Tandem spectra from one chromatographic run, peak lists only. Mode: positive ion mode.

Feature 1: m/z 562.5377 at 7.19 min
'133.085': 3
'159.079': 6
'177.129': 4
'195.122': 42
'201.089': 7
'363.312': 14
'517.461': 100
'527.444': 37
'562.543': 68

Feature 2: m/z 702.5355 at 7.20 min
'279.267': 2
'311.257': 19
'313.273': 16
'337.275': 16
'339.290': 40
'364.261': 18
'390.275': 6
'561.526': 11
'573.488': 26
'574.517': 60
'591.497': 6
'608.524': 16
'684.516': 2
'702.541': 100

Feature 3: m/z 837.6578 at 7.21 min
'125.000': 5
'184.073': 100
'184.960': 4
'185.076': 27
'834.936': 16

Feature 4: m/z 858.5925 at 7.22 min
'184.073': 5
'185.076': 1
'653.549': 1
'675.531': 10
'799.524': 13
'800.614': 1
'837.618': 12
'855.849': 1
'858.598': 100

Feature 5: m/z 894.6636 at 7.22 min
'184.072': 10
'675.530': 14
'799.521': 15
'836.615': 100
'858.596': 52
'894.668': 19

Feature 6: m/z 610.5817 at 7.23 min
'59.062': 64
'59.073': 10
'312.275': 7
'338.265': 4
'338.282': 6
'369.353': 8
'369.388': 5
'534.525': 10
'575.490': 29
'610.585': 100

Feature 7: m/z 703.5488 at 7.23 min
'184.073': 22
'312.261': 5
'313.271': 7
'314.274': 10
'339.288': 17
'340.293': 14
'364.262': 7
'365.264': 5
'562.520': 9
'575.495': 9
'610.527': 6
'610.567': 6
'610.591': 28
'703.548': 100

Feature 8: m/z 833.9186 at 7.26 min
'184.073': 25
'650.519': 4
'651.532': 3
'764.604': 6
'774.507': 3
'775.521': 4
'812.612': 3
'822.630': 100

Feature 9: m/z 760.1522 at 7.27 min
'184.073': 100
'185.076': 4

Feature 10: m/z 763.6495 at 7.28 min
'124.999': 5
'184.073': 100
'184.960': 3
'185.076': 32
'760.583': 3
'761.156': 11

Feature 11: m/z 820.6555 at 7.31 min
'184.073': 40
'653.548': 7
'762.601': 100
'794.601': 16

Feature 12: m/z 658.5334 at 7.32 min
'215.142': 13
'223.052': 51
'241.062': 11
'271.206': 25
'279.114': 100
'297.125': 15
'335.176': 14
'337.272': 80
'343.086': 17
'361.272': 11
'605.312': 53
'623.502': 23
'641.511': 32
'658.537': 78

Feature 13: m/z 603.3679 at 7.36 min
'143.016': 12
'161.025': 4
'329.213': 38
'347.224': 5
'515.411': 100
'532.435': 21

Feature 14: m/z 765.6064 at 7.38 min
'184.072': 14
'185.076': 5
'186.077': 4
'361.273': 5
'392.291': 3
'579.533': 1
'580.534': 1
'611.541': 2
'720.560': 1
'752.555': 11
'763.157': 1
'765.608': 100

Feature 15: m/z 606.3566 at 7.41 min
'215.142': 13
'223.052': 35
'224.055': 17
'271.205': 27
'272.209': 35
'279.115': 100
'280.118': 80
'297.125': 14
'298.128': 12
'335.177': 55
'336.181': 71
'343.085': 11
'494.193': 16
'550.255': 26

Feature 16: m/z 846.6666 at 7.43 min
'184.073': 13
'788.615': 100
'792.627': 3
'846.663': 21

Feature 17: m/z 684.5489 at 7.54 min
'293.226': 3
'295.241': 3
'311.237': 5
'313.252': 4
'337.273': 49
'339.289': 53
'385.272': 7
'387.287': 8
'649.517': 13
'667.528': 21
'684.555': 100

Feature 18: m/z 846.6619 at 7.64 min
'184.073': 16
'778.576': 5
'787.557': 4
'788.616': 100

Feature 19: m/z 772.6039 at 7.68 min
'184.072': 17
'383.140': 7
'439.201': 22
'495.265': 100
'551.326': 85
'592.595': 3
'607.388': 69
'631.562': 11
'663.450': 71
'754.644': 10

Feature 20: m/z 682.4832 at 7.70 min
'496.268': 9
'497.270': 12
'552.331': 8
'553.333': 17
'601.516': 5
'608.393': 7
'609.395': 30
'664.455': 4
'665.461': 100
'665.506': 62
'665.586': 4
'682.485': 14

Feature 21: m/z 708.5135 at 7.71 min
'439.202': 2
'495.265': 11
'551.327': 16
'607.390': 27
'663.452': 60
'665.454': 2
'685.434': 11
'701.406': 3
'701.583': 2
'708.510': 100

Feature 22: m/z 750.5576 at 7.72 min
'88.113': 13
'184.071': 8
'580.545': 1
'663.452': 1
'708.511': 1
'721.504': 14
'748.527': 1
'748.617': 32
'750.556': 100

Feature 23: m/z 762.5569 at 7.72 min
'184.073': 100
'748.621': 9
'750.555': 67
'750.621': 4

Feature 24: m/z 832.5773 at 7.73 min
'184.073': 46
'649.514': 8
'773.506': 10
'795.675': 3
'813.612': 4
'813.681': 64
'832.581': 100

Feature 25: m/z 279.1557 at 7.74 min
'98.974': 63
'116.985': 17
'149.023': 100
'158.996': 22
'159.031': 18
'177.006': 32
'177.043': 43
'195.016': 52
'195.053': 21
'201.044': 29
'219.055': 57
'219.084': 16
'237.065': 37
'279.154': 32

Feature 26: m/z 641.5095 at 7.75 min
'337.271': 6
'338.275': 8
'339.289': 7
'340.291': 8
'601.516': 1
'602.520': 27
'620.532': 6
'637.557': 10
'641.511': 100

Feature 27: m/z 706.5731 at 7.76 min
'565.557': 56
'602.519': 8
'637.552': 9
'641.512': 100
'657.484': 29
'706.575': 51

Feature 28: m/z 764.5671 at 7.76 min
'102.129': 4
'184.072': 47
'185.075': 17
'186.079': 8
'565.553': 88
'579.536': 49
'602.522': 16
'637.550': 3
'641.510': 100
'647.507': 3
'657.487': 24
'663.447': 11
'706.574': 67

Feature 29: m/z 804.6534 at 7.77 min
'184.072': 8
'335.331': 4
'385.274': 100
'389.305': 6
'420.323': 52
'508.281': 8
'639.571': 4
'663.570': 29
'761.543': 3
'764.605': 3
'780.591': 26

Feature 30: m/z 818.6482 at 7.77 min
'184.072': 11
'385.273': 36
'420.322': 14
'663.564': 9
'760.579': 16
'804.588': 100
'818.643': 64

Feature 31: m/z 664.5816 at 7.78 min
'250.251': 9
'264.267': 100
'282.280': 13
'369.356': 13
'440.210': 15
'495.263': 14
'496.268': 46
'544.539': 16
'552.334': 44
'562.555': 90
'562.577': 20
'580.537': 52
'608.398': 42
'664.590': 91

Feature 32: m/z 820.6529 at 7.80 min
'184.073': 76
'761.617': 5
'762.598': 24
'769.657': 4
'787.668': 100

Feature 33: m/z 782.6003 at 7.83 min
'184.073': 11
'362.277': 2
'641.586': 45
'774.637': 16
'782.593': 100

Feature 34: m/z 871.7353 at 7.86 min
'184.073': 24
'790.629': 11
'812.562': 5
'813.684': 100
'848.651': 41
'871.734': 14

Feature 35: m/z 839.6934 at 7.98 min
'184.072': 15
'656.562': 4
'780.556': 8
'832.580': 9
'832.662': 100
'839.691': 57

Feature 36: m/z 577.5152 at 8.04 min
'81.072': 1
'149.022': 18
'167.031': 2
'239.237': 1
'261.155': 2
'265.273': 4
'279.161': 9
'369.353': 9
'391.284': 27
'430.385': 1
'436.065': 2
'436.342': 16
'493.346': 1
'577.519': 100

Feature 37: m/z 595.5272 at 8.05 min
'236.235': 10
'252.268': 4
'264.269': 75
'265.271': 18
'282.280': 10
'313.273': 7
'369.351': 38
'370.352': 16
'558.559': 13
'576.571': 100
'577.517': 41
'577.572': 59
'578.456': 5
'595.533': 4

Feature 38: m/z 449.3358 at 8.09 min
'59.062': 87
'59.090': 4
'137.097': 3
'163.111': 3
'165.089': 22
'191.110': 3
'279.091': 4
'383.334': 9
'413.264': 100
'429.238': 7
'429.372': 95
'449.335': 42

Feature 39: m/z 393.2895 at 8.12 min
'57.074': 9
'149.022': 100
'150.025': 80
'151.027': 44
'167.032': 16
'168.037': 13
'169.037': 13
'265.253': 6
'280.169': 6
'281.159': 12
'339.287': 77
'339.312': 15
'348.330': 5
'393.295': 27

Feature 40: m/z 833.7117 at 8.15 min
'184.072': 12
'640.596': 24
'650.518': 5
'764.589': 41
'774.508': 6
'823.663': 100
'833.704': 41

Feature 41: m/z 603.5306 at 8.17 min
'149.059': 9
'163.113': 3
'167.070': 3
'205.121': 2
'219.175': 2
'265.253': 2
'339.291': 1
'419.352': 35
'475.415': 35
'531.471': 6
'548.505': 22
'603.535': 100

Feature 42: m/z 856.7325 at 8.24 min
'820.662': 100

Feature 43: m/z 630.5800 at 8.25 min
'100.112': 12
'478.390': 7
'569.349': 3
'569.432': 97
'630.580': 100

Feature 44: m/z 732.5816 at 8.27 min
'184.074': 7
'313.272': 9
'369.349': 2
'420.325': 3
'547.333': 3
'591.570': 6
'669.537': 6
'669.608': 3
'688.619': 37
'688.659': 3
'698.565': 4
'698.612': 9
'698.674': 26
'732.575': 100

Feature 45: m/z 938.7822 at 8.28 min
'149.023': 14
'167.034': 7
'184.074': 5
'279.160': 8
'391.285': 100
'419.350': 18
'475.415': 39
'531.481': 4
'548.505': 67
'591.571': 7
'688.621': 10
'732.578': 67
'837.623': 5
'938.771': 29

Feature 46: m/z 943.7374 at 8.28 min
'391.285': 28
'413.266': 100
'419.350': 5
'475.412': 11
'548.503': 15
'553.458': 29
'842.646': 3
'938.542': 4
'938.632': 12
'938.685': 4
'938.754': 20
'943.734': 70

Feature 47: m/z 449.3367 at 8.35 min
'59.062': 100
'149.022': 24
'167.032': 8
'279.157': 7
'391.284': 32
'436.341': 32
'449.335': 43

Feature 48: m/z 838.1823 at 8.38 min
'654.615': 59
'655.616': 13
'778.608': 100
'779.612': 31

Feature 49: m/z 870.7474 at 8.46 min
'59.062': 3
'184.073': 5
'264.268': 18
'614.620': 11
'616.639': 2
'632.632': 28
'671.630': 5
'794.685': 61
'812.611': 27
'812.694': 14
'870.748': 100

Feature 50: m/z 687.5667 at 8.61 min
'319.228': 11
'337.273': 16
'339.289': 41
'367.323': 30
'369.349': 72
'419.348': 13
'475.412': 6
'548.487': 6
'607.568': 7
'631.564': 99
'666.370': 5
'666.486': 5
'666.625': 100
'687.568': 68

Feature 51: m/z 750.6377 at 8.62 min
'88.113': 9
'259.248': 6
'295.225': 7
'369.351': 92
'579.533': 84
'631.564': 5
'663.573': 11
'680.596': 4
'694.536': 14
'698.566': 4
'698.579': 6
'698.609': 52
'698.666': 8
'750.636': 100

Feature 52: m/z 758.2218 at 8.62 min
'184.072': 4
'239.094': 2
'281.051': 2
'299.061': 12
'355.069': 4
'359.029': 6
'369.351': 2
'415.036': 4
'429.088': 8
'503.106': 10
'579.535': 2
'750.558': 4
'750.640': 5
'758.222': 100

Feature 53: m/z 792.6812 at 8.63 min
'88.113': 7
'184.072': 11
'369.355': 3
'493.386': 9
'603.534': 4
'758.224': 27
'758.574': 9
'763.228': 4
'763.621': 100

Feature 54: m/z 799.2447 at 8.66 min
'184.073': 12
'391.285': 4
'392.286': 3
'599.504': 4
'723.488': 5
'782.568': 100
'799.249': 15

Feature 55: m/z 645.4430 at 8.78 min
'250.253': 2
'252.268': 1
'264.268': 14
'282.278': 3
'401.223': 1
'600.610': 3
'618.619': 29
'636.628': 4
'645.443': 100

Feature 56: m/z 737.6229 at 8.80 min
'59.062': 12
'355.188': 2
'369.350': 24
'370.355': 32
'384.370': 2
'579.534': 4
'618.612': 3
'688.571': 3
'706.585': 2
'720.578': 2
'723.531': 12
'723.607': 16
'723.733': 8
'737.618': 100

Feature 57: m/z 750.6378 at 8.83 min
'88.112': 3
'359.219': 10
'369.351': 6
'727.561': 100
'750.635': 58

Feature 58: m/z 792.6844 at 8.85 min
'88.112': 16
'184.072': 9
'310.311': 8
'385.275': 5
'763.617': 100
'792.678': 90

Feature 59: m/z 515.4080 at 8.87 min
'55.019': 10
'89.008': 6
'111.063': 4
'125.103': 11
'143.017': 63
'178.010': 5
'195.056': 5
'196.020': 9
'219.027': 6
'261.100': 42
'261.128': 42
'329.213': 21
'414.264': 28
'515.413': 100

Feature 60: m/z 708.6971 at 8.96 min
'59.063': 15
'632.634': 3
'672.626': 78
'708.697': 100

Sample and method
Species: Mus musculus
Time: 10 months
Treatment: maternal Mediterranean high-fat diet, no BPA
Material: plasma
Data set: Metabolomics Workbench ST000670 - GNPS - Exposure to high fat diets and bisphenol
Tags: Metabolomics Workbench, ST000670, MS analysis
